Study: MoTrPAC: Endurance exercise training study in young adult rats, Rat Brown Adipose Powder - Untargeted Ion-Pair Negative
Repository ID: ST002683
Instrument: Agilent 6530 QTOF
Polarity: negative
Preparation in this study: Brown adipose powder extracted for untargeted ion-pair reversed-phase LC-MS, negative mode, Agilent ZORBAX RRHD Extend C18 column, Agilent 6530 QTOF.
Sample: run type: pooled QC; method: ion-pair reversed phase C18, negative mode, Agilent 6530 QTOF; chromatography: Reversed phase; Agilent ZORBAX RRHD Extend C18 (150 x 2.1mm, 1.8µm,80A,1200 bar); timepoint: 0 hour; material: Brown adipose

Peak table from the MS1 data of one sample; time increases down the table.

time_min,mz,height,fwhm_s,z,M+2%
14.20,1134.998,3.9e3,23,1,-
14.20,1118.998,3.8e3,27,-,-
14.20,1169.002,3.8e3,35,-,-
14.20,1098.996,3.5e3,26,1,94
14.20,1142.989,3.5e3,10,-,-
14.20,1195.001,3.3e3,31,-,-
14.20,1028.989,3.0e3,21,-,-
14.20,918.984,3.0e3,26,-,-
14.20,981.996,2.8e3,13,-,-
14.20,964.987,2.8e3,29,-,-
14.20,811.964,2.6e3,10,-,-
14.20,1030.994,2.6e3,27,-,-
14.20,924.983,2.0e3,28,-,-
14.22,1146.998,3.9e3,20,-,-
14.22,1185.001,3.9e3,28,-,-
14.22,1167.002,3.7e3,35,-,-
14.22,1126.995,3.6e3,26,-,-
14.22,1090.996,3.6e3,24,-,-
14.22,1178.999,3.6e3,29,-,-
14.22,1155.000,3.6e3,28,-,-
14.22,1156.998,3.5e3,27,1,100
14.22,1170.999,3.5e3,30,-,-
14.22,1084.995,3.3e3,27,-,-
14.22,1106.997,3.3e3,33,-,-
14.22,1050.992,3.1e3,31,-,-
14.22,975.998,3.1e3,34,-,-
14.22,1076.994,3.1e3,27,-,-
14.22,1006.994,3.1e3,35,-,-
14.22,1072.994,3.1e3,26,-,-
14.22,1034.995,3.0e3,26,-,-
14.22,1044.995,3.0e3,39,-,-
14.22,984.978,2.9e3,47,-,-
14.22,1186.019,2.9e3,20,-,-
14.22,694.930,2.9e3,4,-,-
14.22,1008.988,2.8e3,26,-,-
14.22,974.987,2.8e3,26,-,-
14.22,1042.994,2.7e3,28,-,-
14.22,1047.002,2.7e3,18,-,-
14.22,947.996,2.6e3,37,-,-
14.22,958.991,2.5e3,28,-,-
14.22,1124.154,2.4e3,15,-,-
14.22,914.983,2.2e3,16,-,-
14.22,928.987,2.1e3,28,-,-
14.22,916.989,2.1e3,25,-,-
14.22,896.963,2.0e3,32,-,-
14.22,1066.888,1.9e3,9,-,-
14.23,283.124,5.4e3,8,-,-
14.23,868.022,5.4e3,18,-,-
14.23,1128.996,3.7e3,29,-,-
14.23,1044.984,3.6e3,11,-,-
14.23,1172.999,3.5e3,26,-,-
14.23,1183.001,3.5e3,27,-,-
14.23,1068.996,3.5e3,26,1,-
14.23,1176.011,3.4e3,37,-,-
14.23,1012.986,3.3e3,27,-,-
14.23,1074.993,3.3e3,28,-,-
14.23,1056.993,3.2e3,26,-,-
14.23,1064.992,3.2e3,29,-,-
14.23,415.334,3.1e3,12,-,-
14.23,1048.991,3.1e3,13,-,-
14.23,1003.993,3.1e3,36,-,-
14.23,1018.005,3.0e3,34,-,-
14.23,472.240,3.0e3,18,-,-
14.23,996.989,2.9e3,32,-,-
14.23,946.987,2.6e3,21,-,-
14.23,295.123,2.4e3,13,-,-
14.23,970.989,2.2e3,28,-,-
14.23,960.990,2.2e3,24,-,-
14.23,921.998,2.2e3,30,-,-
14.23,942.989,2.1e3,31,-,-
14.23,926.987,2.1e3,30,-,-
14.23,898.987,1.9e3,28,-,-
14.25,231.933,7.3e3,24,-,-
14.25,980.985,4.7e3,41,-,-
14.25,1102.998,3.8e3,36,1,97
14.25,1080.993,3.6e3,27,1,95
14.25,1148.998,3.6e3,27,-,-
14.25,1136.995,3.6e3,18,-,-
14.25,1088.990,3.5e3,23,-,-
14.25,1096.997,3.5e3,34,1,-
14.25,994.000,3.3e3,36,-,-
14.25,1010.002,3.2e3,40,-,-
14.25,1060.994,3.1e3,31,-,-
14.25,1020.993,3.1e3,33,-,-
14.25,1022.991,3.0e3,26,-,-
14.25,1000.995,2.8e3,32,-,-
14.25,944.988,2.5e3,14,-,-
14.25,932.987,2.0e3,16,-,-
14.27,1181.000,4.0e3,28,-,-
14.27,1130.999,3.8e3,24,-,-
14.27,1072.004,3.7e3,33,-,-
14.27,1074.003,3.6e3,33,-,-
14.27,1038.988,3.5e3,29,-,-
14.27,1187.001,3.5e3,30,-,-
14.27,1124.001,3.4e3,40,1,-
14.27,1092.995,3.4e3,24,-,-
14.27,1016.002,3.2e3,36,-,-
14.27,1116.005,3.2e3,35,-,-
14.27,1006.000,3.1e3,36,-,-
14.27,1040.991,3.0e3,24,-,-
14.27,998.992,2.9e3,30,-,-
14.27,468.263,2.8e3,24,-,-
14.27,933.996,2.5e3,33,1,80
14.27,1039.183,2.4e3,13,-,-
14.27,968.995,2.4e3,25,-,-
14.27,922.011,2.1e3,19,-,-
14.28,434.268,6.7e3,5,-,-
14.28,295.215,6.1e3,5,-,-
14.28,1140.996,3.9e3,33,-,-
14.28,1094.996,3.9e3,25,-,-
14.28,954.003,3.8e3,33,-,-
14.28,1023.996,3.7e3,26,1,76
14.28,1052.995,3.6e3,27,-,-
14.28,1154.009,3.6e3,41,-,-
14.28,1151.000,3.6e3,31,-,-
14.28,494.268,3.5e3,9,-,-
14.28,1163.001,3.5e3,25,-,-
14.28,1196.015,3.5e3,40,-,-
14.28,1146.011,3.4e3,39,-,-
14.28,1197.001,3.3e3,27,1,-
14.28,1068.014,3.2e3,13,-,-
14.28,1050.008,3.1e3,26,-,-
14.28,1032.003,2.9e3,33,-,-
14.28,910.965,2.8e3,17,-,-
14.28,988.990,2.7e3,29,-,-
14.28,994.989,2.6e3,32,-,-
14.28,498.273,2.3e3,24,-,-
14.28,485.259,1.9e3,31,-,-
14.28,912.978,1.9e3,17,-,-
14.28,869.993,1.9e3,18,-,-
14.28,922.984,1.9e3,19,-,-
14.30,132.919,5.8e3,51,-,-
14.30,456.288,5.8e3,6,1,-
14.30,976.981,2.8e3,14,-,-
14.30,1002.989,2.8e3,16,-,-
14.30,990.992,2.7e3,22,-,-
14.30,968.983,2.3e3,20,-,-
14.30,901.994,2.0e3,38,1,-
14.30,390.294,1.9e3,19,-,-
14.32,1086.005,4.1e3,29,-,-
14.32,1160.008,3.6e3,32,-,-
14.32,1108.012,3.6e3,19,-,-
14.32,1110.006,3.6e3,41,-,-
14.32,1144.012,3.5e3,36,-,-
14.32,1148.010,3.4e3,35,-,-
14.32,1114.994,3.4e3,25,-,-
14.32,1046.004,3.4e3,37,-,-
14.32,1192.011,3.4e3,30,-,-
14.32,1054.995,3.4e3,28,1,-
14.32,1132.011,3.2e3,37,-,-
14.32,972.002,3.1e3,33,1,-
14.32,992.001,3.1e3,28,-,-
14.32,1022.004,3.0e3,24,-,-
14.32,957.995,2.9e3,28,-,-
14.32,920.985,2.6e3,24,-,-
14.32,992.989,2.5e3,43,-,-
14.32,541.373,2.4e3,4,-,-
14.32,811.972,2.2e3,19,-,-
14.32,941.997,2.0e3,33,-,-
14.33,1037.984,7.0e3,26,-,-
14.33,266.201,5.2e3,6,-,-
14.33,329.193,4.7e3,4,-,-
14.33,1138.010,3.7e3,42,-,-
14.33,1066.004,3.5e3,33,-,-
14.33,1170.014,3.4e3,42,-,-
14.33,1094.007,3.4e3,24,-,-
14.33,1020.004,3.4e3,38,-,-
14.33,1064.005,3.4e3,28,-,-
14.33,1034.002,3.3e3,39,-,-
14.33,1042.002,3.3e3,34,-,-
14.33,1188.011,3.2e3,39,-,-
14.33,1036.005,3.1e3,34,-,-
14.33,1058.001,3.1e3,30,-,-
14.33,955.996,3.1e3,36,-,-
14.33,1026.992,3.1e3,37,-,-
14.33,1186.012,3.0e3,27,-,-
14.33,951.997,2.9e3,36,-,-
14.33,573.289,2.8e3,33,-,-
14.33,959.998,2.7e3,26,-,-
14.33,1016.994,2.7e3,23,-,-
14.33,985.997,2.7e3,28,1,99
14.33,1000.009,2.6e3,12,-,-
14.33,956.988,2.4e3,18,-,-
14.33,913.996,2.2e3,36,-,-
14.33,915.996,2.2e3,32,-,-
14.33,542.294,2.0e3,26,-,-
14.35,389.294,6.2e3,38,-,-
14.35,1166.009,3.6e3,38,-,-
14.35,1153.001,3.6e3,28,-,-
14.35,1052.002,3.3e3,38,-,-
14.35,1150.013,3.3e3,38,-,-
14.35,1144.998,3.2e3,28,-,-
14.35,1190.008,3.2e3,35,-,-
14.35,1096.008,3.2e3,39,-,-
14.35,1178.012,3.0e3,43,-,-
14.35,1012.001,3.0e3,34,-,-
14.35,981.991,3.0e3,33,-,-
14.35,402.281,2.9e3,35,-,-
14.35,1068.005,2.9e3,35,-,-
14.35,965.998,2.7e3,32,-,-
